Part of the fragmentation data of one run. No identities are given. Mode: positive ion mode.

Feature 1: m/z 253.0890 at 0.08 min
59.061 / 100
108.927 / 20
116.968 / 42
126.937 / 5
132.962 / 9
168.984 / 16
195.036 / 41

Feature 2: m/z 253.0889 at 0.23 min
59.061 / 100
108.927 / 24
116.968 / 40
126.937 / 5
132.963 / 8
168.984 / 14
193.003 / 2
195.036 / 41

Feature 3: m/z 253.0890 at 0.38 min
59.061 / 100
108.927 / 23
116.968 / 43
126.937 / 4
132.963 / 7
150.956 / 2
168.984 / 16
195.036 / 41

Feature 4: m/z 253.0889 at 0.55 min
59.061 / 100
108.927 / 27
116.968 / 49
126.937 / 5
132.963 / 7
168.984 / 18
195.036 / 40

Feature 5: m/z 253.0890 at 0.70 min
59.061 / 100
108.927 / 28
116.968 / 45
126.937 / 5
132.963 / 6
168.984 / 16
193.003 / 2
195.036 / 42

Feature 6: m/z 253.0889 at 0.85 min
59.061 / 100
108.927 / 25
116.968 / 38
126.937 / 2
132.963 / 7
150.956 / 2
168.984 / 18
195.036 / 46

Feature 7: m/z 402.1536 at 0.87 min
69.045 / 3
70.053 / 15
83.061 / 10
89.060 / 4
105.070 / 4
108.081 / 4
173.021 / 15
188.066 / 4
200.068 / 6
212.068 / 5
229.094 / 10
239.762 / 3
241.095 / 24
257.090 / 3
258.169 / 3
374.147 / 100
375.151 / 4
402.153 / 15

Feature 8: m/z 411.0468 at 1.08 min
58.920 / 3
59.061 / 24
87.939 / 3
92.018 / 7
92.024 / 13
128.040 / 4
160.134 / 4
217.018 / 100
234.264 / 4
292.308 / 5

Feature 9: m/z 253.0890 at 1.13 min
59.061 / 100
108.927 / 26
116.968 / 51
126.937 / 2
132.963 / 7
168.984 / 17
193.002 / 3
195.036 / 38

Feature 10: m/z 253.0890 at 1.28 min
59.061 / 100
108.927 / 24
116.968 / 47
126.937 / 2
132.963 / 10
168.984 / 15
193.004 / 2
195.036 / 42

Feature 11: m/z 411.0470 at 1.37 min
59.061 / 14
69.102 / 2
92.021 / 11
217.018 / 100

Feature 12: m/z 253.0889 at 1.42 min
59.061 / 100
108.927 / 33
116.968 / 51
126.938 / 6
132.963 / 11
168.984 / 22
193.002 / 3
195.036 / 43

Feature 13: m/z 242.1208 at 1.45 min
69.937 / 2
98.976 / 25
104.025 / 2
106.065 / 29
116.986 / 15
140.002 / 4
152.909 / 2
158.013 / 5
218.266 / 3
242.120 / 100

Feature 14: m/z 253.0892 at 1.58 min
59.061 / 100
92.022 / 4
104.107 / 3
108.927 / 18
110.071 / 3
116.968 / 47
126.937 / 3
132.963 / 3
140.144 / 8
150.957 / 6
168.984 / 12
193.004 / 3
195.036 / 45

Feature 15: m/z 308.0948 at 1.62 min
58.066 / 3
114.066 / 19
116.968 / 69
134.979 / 3
152.026 / 2
152.989 / 3
195.036 / 100
196.040 / 3
198.032 / 4

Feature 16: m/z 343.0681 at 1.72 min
58.066 / 6
59.050 / 4
87.045 / 4
89.060 / 9
118.987 / 4
133.086 / 3
140.143 / 3
205.023 / 3
219.039 / 2
223.034 / 5
230.114 / 3
237.049 / 100
268.994 / 6
283.010 / 9
301.021 / 81
302.023 / 3
325.221 / 4
343.068 / 82

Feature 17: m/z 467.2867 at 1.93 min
57.071 / 43
59.050 / 4
89.060 / 6
181.061 / 7
195.036 / 4
250.119 / 6
282.144 / 100
283.148 / 6
292.202 / 5
366.202 / 85
367.206 / 8
374.243 / 14
393.086 / 6
422.225 / 4
450.259 / 87
451.163 / 4
451.263 / 11
467.286 / 5

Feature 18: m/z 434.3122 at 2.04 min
59.061 / 100
60.082 / 6
293.185 / 2
302.186 / 4
376.259 / 43
434.312 / 13

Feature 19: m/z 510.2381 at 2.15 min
83.049 / 13
89.059 / 6
117.010 / 16
147.020 / 6
175.015 / 21
181.026 / 9
231.078 / 5
275.068 / 5
321.029 / 5
331.130 / 48
369.182 / 6
377.091 / 17
387.193 / 22
409.119 / 6
433.154 / 39
465.180 / 100
466.183 / 8
510.238 / 24

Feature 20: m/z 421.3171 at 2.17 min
57.071 / 3
209.128 / 4
292.201 / 5
293.185 / 6
302.186 / 10
376.259 / 100
377.263 / 9
421.317 / 16

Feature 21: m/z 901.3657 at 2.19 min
87.044 / 2
89.060 / 10
133.086 / 3
437.193 / 11
487.162 / 100
488.165 / 8

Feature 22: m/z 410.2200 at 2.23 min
57.071 / 16
59.050 / 1
92.025 / 1
159.032 / 1
217.018 / 16
242.105 / 3
243.089 / 4
252.089 / 2
273.159 / 1
309.137 / 1
326.163 / 10
327.143 / 2
336.147 / 9
337.150 / 1
374.242 / 1
392.211 / 1
392.281 / 1
410.220 / 100

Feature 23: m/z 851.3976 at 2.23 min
59.050 / 15
87.045 / 2
89.060 / 14
101.096 / 3
103.076 / 5
133.086 / 4
159.138 / 5
303.120 / 2
437.193 / 100
438.196 / 8

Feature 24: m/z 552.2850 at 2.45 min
59.061 / 6
83.050 / 9
117.010 / 8
147.020 / 4
165.031 / 11
175.015 / 14
231.077 / 4
275.067 / 6
321.029 / 4
331.130 / 36
377.091 / 12
387.193 / 17
395.101 / 26
433.154 / 15
451.164 / 100
452.167 / 6
496.222 / 14
552.285 / 12

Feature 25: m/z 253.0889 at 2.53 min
57.071 / 3
59.061 / 100
81.070 / 2
92.020 / 3
95.086 / 5
108.927 / 26
116.968 / 43
126.937 / 5
132.963 / 8
133.065 / 9
134.068 / 17
150.956 / 5
168.984 / 18
179.143 / 3
195.036 / 40
197.117 / 5
210.121 / 7
210.156 / 6

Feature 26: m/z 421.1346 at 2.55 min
57.071 / 4
98.097 / 9
123.027 / 4
125.016 / 5
140.026 / 100
152.026 / 11
208.088 / 2
237.115 / 9
254.094 / 6
262.045 / 20
292.202 / 5
293.187 / 4
302.186 / 8
311.115 / 33
349.097 / 15
376.259 / 76
405.159 / 12
421.134 / 67

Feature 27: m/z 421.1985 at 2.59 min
57.071 / 2
69.071 / 1
85.029 / 1
92.020 / 3
98.097 / 3
140.026 / 15
152.026 / 3
262.046 / 4
292.203 / 4
293.034 / 1
293.186 / 3
302.186 / 4
311.117 / 6
349.101 / 5
376.259 / 42
377.262 / 1
405.160 / 1
421.199 / 100

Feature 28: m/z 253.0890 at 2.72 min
59.061 / 100
108.927 / 25
116.968 / 47
126.937 / 4
132.963 / 7
168.984 / 18
195.036 / 52

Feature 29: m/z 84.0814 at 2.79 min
53.003 / 100
55.019 / 8
55.055 / 64
59.050 / 7
67.990 / 10
84.081 / 77

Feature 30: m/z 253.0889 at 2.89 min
59.061 / 100
69.071 / 5
81.070 / 2
83.086 / 3
95.086 / 3
98.985 / 6
108.927 / 28
116.968 / 41
123.117 / 2
126.937 / 3
132.963 / 9
150.956 / 3
168.984 / 20
193.002 / 2
195.036 / 46

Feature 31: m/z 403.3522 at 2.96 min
58.066 / 2
77.006 / 2
88.076 / 2
92.021 / 3
102.055 / 11
129.018 / 3
146.081 / 100
147.084 / 3
185.080 / 2
186.185 / 7
375.150 / 8
403.353 / 46

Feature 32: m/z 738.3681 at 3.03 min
60.082 / 3
86.097 / 16
89.060 / 2
104.107 / 4
125.000 / 7
184.073 / 100
544.340 / 25
545.343 / 2

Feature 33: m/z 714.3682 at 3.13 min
60.082 / 2
86.097 / 13
104.107 / 2
125.000 / 7
184.073 / 100
185.077 / 2
520.340 / 24
521.343 / 3

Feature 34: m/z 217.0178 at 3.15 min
63.985 / 5
86.097 / 10
98.097 / 8
130.032 / 15
170.117 / 11
217.018 / 100

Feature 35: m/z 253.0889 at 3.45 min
59.061 / 100
108.927 / 22
116.968 / 46
132.963 / 7
134.979 / 2
150.955 / 2
168.984 / 12
193.002 / 2
195.036 / 47

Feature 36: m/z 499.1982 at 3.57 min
57.071 / 4
59.050 / 3
59.061 / 15
60.082 / 6
71.086 / 5
86.097 / 20
87.100 / 8
92.024 / 4
104.107 / 3
125.000 / 11
127.004 / 4
184.073 / 100
185.077 / 44
186.078 / 38
187.013 / 3
250.984 / 21
457.151 / 14
499.198 / 41

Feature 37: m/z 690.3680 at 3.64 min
60.082 / 3
86.097 / 12
125.000 / 6
184.073 / 100
185.077 / 2
496.339 / 26
497.342 / 2

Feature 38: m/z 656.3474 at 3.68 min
57.071 / 11
83.050 / 30
89.060 / 6
117.010 / 19
133.101 / 12
147.021 / 5
147.117 / 6
181.026 / 51
197.072 / 5
227.047 / 4
313.120 / 6
369.182 / 53
377.090 / 6
433.152 / 6
583.254 / 5
611.324 / 24
639.320 / 100
640.322 / 15

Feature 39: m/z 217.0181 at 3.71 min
74.097 / 7
86.097 / 15
87.049 / 6
92.020 / 22
92.025 / 12
98.097 / 11
130.033 / 15
170.117 / 10
217.017 / 100

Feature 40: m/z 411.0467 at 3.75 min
57.071 / 3
59.061 / 12
71.086 / 4
81.071 / 2
85.102 / 3
95.086 / 4
98.985 / 6
109.102 / 2
155.010 / 22
217.018 / 100
239.236 / 3
393.239 / 10
394.243 / 3

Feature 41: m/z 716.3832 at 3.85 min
86.097 / 16
92.023 / 9
125.000 / 5
184.073 / 100
522.355 / 25

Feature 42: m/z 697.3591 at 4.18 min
57.071 / 16
59.061 / 39
60.082 / 63
83.050 / 21
141.070 / 4
147.117 / 22
163.015 / 4
175.015 / 4
239.047 / 8
337.023 / 57
393.086 / 28
469.117 / 13
525.180 / 43
526.184 / 5
581.242 / 78
582.246 / 11
637.304 / 100
638.309 / 15

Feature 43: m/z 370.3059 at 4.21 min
60.045 / 4
69.070 / 4
78.011 / 15
90.055 / 40
108.021 / 11
114.066 / 4
116.968 / 82
118.984 / 5
132.077 / 100
134.978 / 4
184.856 / 5
195.036 / 90
268.950 / 6
310.997 / 4
316.240 / 6
329.007 / 9
352.216 / 10
370.305 / 57

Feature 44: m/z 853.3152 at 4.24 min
89.060 / 3
98.097 / 3
156.138 / 3
217.018 / 100
557.165 / 6
558.165 / 4
614.161 / 3
616.175 / 14
617.180 / 12
659.286 / 33
660.287 / 3

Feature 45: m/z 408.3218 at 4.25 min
57.071 / 4
71.086 / 5
81.070 / 2
89.060 / 5
110.072 / 100
111.056 / 2
153.065 / 3
170.092 / 53
363.309 / 3
408.321 / 63

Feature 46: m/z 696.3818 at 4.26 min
57.071 / 2
59.061 / 100
60.082 / 72
83.050 / 3
147.116 / 3
337.023 / 6
393.086 / 4
469.119 / 2
525.181 / 6
581.242 / 12
637.306 / 15
696.377 / 7

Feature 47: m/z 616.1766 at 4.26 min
57.071 / 1
59.050 / 1
61.907 / 2
73.029 / 1
84.081 / 1
89.060 / 6
104.107 / 1
133.087 / 1
137.866 / 1
162.042 / 1
184.074 / 1
420.017 / 1
497.147 / 2
498.150 / 25
499.153 / 2
557.163 / 43
558.167 / 7
616.176 / 100

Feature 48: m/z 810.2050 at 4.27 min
184.074 / 2
498.149 / 13
557.163 / 39
558.164 / 5
615.173 / 3
616.176 / 100
617.179 / 15
810.202 / 4

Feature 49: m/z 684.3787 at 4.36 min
57.071 / 8
83.050 / 31
117.010 / 34
147.021 / 14
165.031 / 10
175.015 / 42
181.026 / 31
231.078 / 9
275.068 / 11
321.028 / 10
331.130 / 95
369.181 / 19
377.091 / 33
387.192 / 43
433.153 / 78
639.320 / 100
640.322 / 14
684.378 / 58

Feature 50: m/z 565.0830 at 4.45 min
89.060 / 8
116.968 / 64
118.984 / 4
133.086 / 4
134.978 / 2
159.015 / 2
161.030 / 2
184.856 / 2
195.036 / 100
196.040 / 3
268.949 / 6
310.997 / 5
329.006 / 8
353.043 / 3
371.054 / 69
372.057 / 4
547.330 / 2

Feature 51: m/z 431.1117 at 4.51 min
59.061 / 3
60.081 / 9
67.055 / 3
71.086 / 3
81.070 / 5
85.065 / 4
90.977 / 3
109.101 / 4
116.968 / 92
134.979 / 6
185.114 / 3
195.036 / 100
237.060 / 5
237.083 / 92
257.266 / 4
319.951 / 3
394.290 / 3

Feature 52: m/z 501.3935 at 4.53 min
57.071 / 9
67.055 / 21
69.071 / 7
71.086 / 19
81.070 / 22
85.102 / 9
92.022 / 11
93.070 / 8
95.086 / 66
107.086 / 21
109.101 / 11
119.085 / 10
121.101 / 11
123.117 / 7
173.133 / 7
465.368 / 11
483.381 / 9
501.400 / 100

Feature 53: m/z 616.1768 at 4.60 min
89.060 / 3
195.036 / 3
320.827 / 2
422.262 / 33
498.150 / 24
557.163 / 52
558.165 / 3
565.492 / 2
616.176 / 100

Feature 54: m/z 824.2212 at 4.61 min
70.022 / 4
92.022 / 4
498.150 / 14
557.164 / 17
558.162 / 4
571.178 / 17
630.192 / 100
631.197 / 18
824.218 / 7

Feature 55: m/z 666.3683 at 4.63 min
57.071 / 4
69.035 / 4
83.050 / 11
92.024 / 3
147.117 / 4
184.073 / 10
433.153 / 16
565.248 / 14
621.310 / 100
622.315 / 16
666.364 / 3

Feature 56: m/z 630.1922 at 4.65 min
70.022 / 4
73.029 / 3
83.087 / 2
89.060 / 1
92.020 / 6
100.113 / 6
104.108 / 1
104.957 / 1
116.968 / 2
119.086 / 1
195.036 / 6
498.149 / 28
499.156 / 5
557.162 / 26
558.160 / 2
571.178 / 20
572.179 / 2
630.192 / 100

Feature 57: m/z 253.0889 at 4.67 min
59.061 / 100
71.086 / 2
81.070 / 3
92.021 / 2
95.086 / 2
108.927 / 33
116.968 / 54
126.937 / 5
132.963 / 10
134.978 / 5
150.956 / 5
168.984 / 24
195.036 / 47

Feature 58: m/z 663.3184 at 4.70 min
57.071 / 1
92.022 / 4
116.969 / 1
159.020 / 3
184.073 / 7
195.036 / 2
217.018 / 1
293.128 / 4
327.078 / 6
363.172 / 1
383.140 / 5
393.180 / 6
439.207 / 7
457.151 / 17
495.266 / 9
551.326 / 3
607.391 / 6
663.318 / 100

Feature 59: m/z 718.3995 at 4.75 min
60.081 / 2
86.097 / 13
125.000 / 6
184.073 / 100
185.077 / 2
524.371 / 24
525.374 / 3

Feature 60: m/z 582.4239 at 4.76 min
60.081 / 3
73.029 / 2
86.097 / 11
125.000 / 5
184.073 / 100
297.123 / 4
524.371 / 25
525.373 / 3

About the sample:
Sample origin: Homo sapiens
Acquired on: Q-Exactive MS
Study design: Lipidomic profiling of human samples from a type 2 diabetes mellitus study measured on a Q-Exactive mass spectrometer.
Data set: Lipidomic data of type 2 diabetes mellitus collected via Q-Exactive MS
